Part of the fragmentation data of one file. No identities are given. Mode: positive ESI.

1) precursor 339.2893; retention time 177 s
big peaks at m/z 339.289.

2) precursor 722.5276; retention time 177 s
big peaks at m/z 722.527.

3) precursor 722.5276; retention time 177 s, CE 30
big peaks at m/z 60.081; 495.265; 663.454.
mid-size peaks at m/z 327.077; 383.139; 439.203; 551.325; 551.329; 607.392; 722.524.

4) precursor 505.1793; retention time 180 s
big peaks at m/z 505.179.

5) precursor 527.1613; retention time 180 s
big peaks at m/z 527.161.

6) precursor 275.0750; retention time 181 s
big peaks at m/z 275.075.

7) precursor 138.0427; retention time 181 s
big peaks at m/z 137.046.
mid-size peaks at m/z 138.049.
small peaks at m/z 138.043.

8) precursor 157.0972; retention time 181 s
big peaks at m/z 157.097.

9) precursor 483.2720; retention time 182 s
big peaks at m/z 483.272.

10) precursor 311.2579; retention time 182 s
big peaks at m/z 311.258.

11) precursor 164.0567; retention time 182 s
big peaks at m/z 164.057.

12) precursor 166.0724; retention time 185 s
big peaks at m/z 166.072.

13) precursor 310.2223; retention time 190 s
big peaks at m/z 310.222.

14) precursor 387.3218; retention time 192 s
big peaks at m/z 387.322.

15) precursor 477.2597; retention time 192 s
big peaks at m/z 477.260.

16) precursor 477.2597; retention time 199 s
big peaks at m/z 477.260.

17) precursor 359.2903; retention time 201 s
big peaks at m/z 359.290.

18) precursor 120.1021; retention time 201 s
big peaks at m/z 120.102.

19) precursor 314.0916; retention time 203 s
big peaks at m/z 314.092.

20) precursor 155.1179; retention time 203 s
big peaks at m/z 155.118.

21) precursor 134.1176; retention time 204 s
big peaks at m/z 134.118.

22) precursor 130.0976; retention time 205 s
big peaks at m/z 124.087; 130.098.

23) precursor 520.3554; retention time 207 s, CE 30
big peaks at m/z 176.876; 209.204; 251.047; 307.109; 363.171; 419.233; 475.294; 475.296; 520.352; 520.355.

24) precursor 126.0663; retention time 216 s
big peaks at m/z 126.066.

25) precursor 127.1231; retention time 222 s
big peaks at m/z 124.087; 127.123.

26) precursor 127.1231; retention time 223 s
big peaks at m/z 124.087; 127.123.

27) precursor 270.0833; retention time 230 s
big peaks at m/z 266.088; 270.083.

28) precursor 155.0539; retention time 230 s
big peaks at m/z 124.087; 127.123; 136.022; 136.062; 144.982; 146.980; 149.023; 155.054.

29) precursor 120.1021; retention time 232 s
big peaks at m/z 120.102.

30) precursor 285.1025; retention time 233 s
big peaks at m/z 284.099.
mid-size peaks at m/z 285.102.

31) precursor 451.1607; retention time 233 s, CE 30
big peaks at m/z 136.062; 284.099.
mid-size peaks at m/z 168.069; 266.088.
small peaks at m/z 71.013; 209.198; 209.201; 209.203; 209.205; 209.206.

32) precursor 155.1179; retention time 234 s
big peaks at m/z 155.118.

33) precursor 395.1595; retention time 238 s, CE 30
big peaks at m/z 112.051.
mid-size peaks at m/z 168.069; 228.098.
small peaks at m/z 91.062; 122.974; 197.201; 207.787; 215.187; 227.999.

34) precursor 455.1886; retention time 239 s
big peaks at m/z 455.189.

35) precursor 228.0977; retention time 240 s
big peaks at m/z 228.098.

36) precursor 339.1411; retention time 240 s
big peaks at m/z 339.141.

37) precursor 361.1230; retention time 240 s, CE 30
big peaks at m/z 134.033; 250.080.
mid-size peaks at m/z 89.896; 214.026; 316.811.

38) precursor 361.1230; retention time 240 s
big peaks at m/z 223.094; 228.098; 339.141.
mid-size peaks at m/z 168.069; 171.149; 340.143.
small peaks at m/z 170.096; 224.097; 229.101; 250.080.

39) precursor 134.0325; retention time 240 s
big peaks at m/z 128.118; 130.086; 134.033.

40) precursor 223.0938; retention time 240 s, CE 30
big peaks at m/z 112.051.

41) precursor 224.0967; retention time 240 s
big peaks at m/z 223.094.
mid-size peaks at m/z 224.097.
small peaks at m/z 224.091.

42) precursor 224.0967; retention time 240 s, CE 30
big peaks at m/z 112.051; 113.054.
mid-size peaks at m/z 113.048; 224.095.
small peaks at m/z 58.066; 123.011; 155.975; 177.956; 178.072; 200.972.

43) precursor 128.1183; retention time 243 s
big peaks at m/z 127.073; 128.118.

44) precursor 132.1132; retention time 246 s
big peaks at m/z 132.102; 132.113.

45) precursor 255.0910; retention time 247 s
big peaks at m/z 255.091.

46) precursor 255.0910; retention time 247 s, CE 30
big peaks at m/z 60.081; 88.051; 125.017; 152.028; 168.069; 211.101; 255.091.
mid-size peaks at m/z 67.042; 168.022.
small peaks at m/z 231.989.

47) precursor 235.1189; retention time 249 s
big peaks at m/z 235.119.

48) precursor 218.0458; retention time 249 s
big peaks at m/z 218.046.

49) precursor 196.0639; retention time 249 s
big peaks at m/z 196.064.

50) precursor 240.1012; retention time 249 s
big peaks at m/z 240.101.

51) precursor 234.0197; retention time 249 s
big peaks at m/z 234.020.

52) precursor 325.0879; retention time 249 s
big peaks at m/z 325.088.

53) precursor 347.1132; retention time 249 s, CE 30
big peaks at m/z 152.057.
small peaks at m/z 135.030; 153.041; 196.064.

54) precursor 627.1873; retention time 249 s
big peaks at m/z 627.187.

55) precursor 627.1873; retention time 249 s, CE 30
big peaks at m/z 174.039; 325.088.

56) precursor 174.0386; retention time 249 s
big peaks at m/z 174.039.

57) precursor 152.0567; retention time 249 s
big peaks at m/z 152.057.

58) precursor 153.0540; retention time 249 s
big peaks at m/z 152.057.
mid-size peaks at m/z 153.060.
small peaks at m/z 153.054.

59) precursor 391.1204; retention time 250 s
big peaks at m/z 391.120.

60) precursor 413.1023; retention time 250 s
big peaks at m/z 413.102.
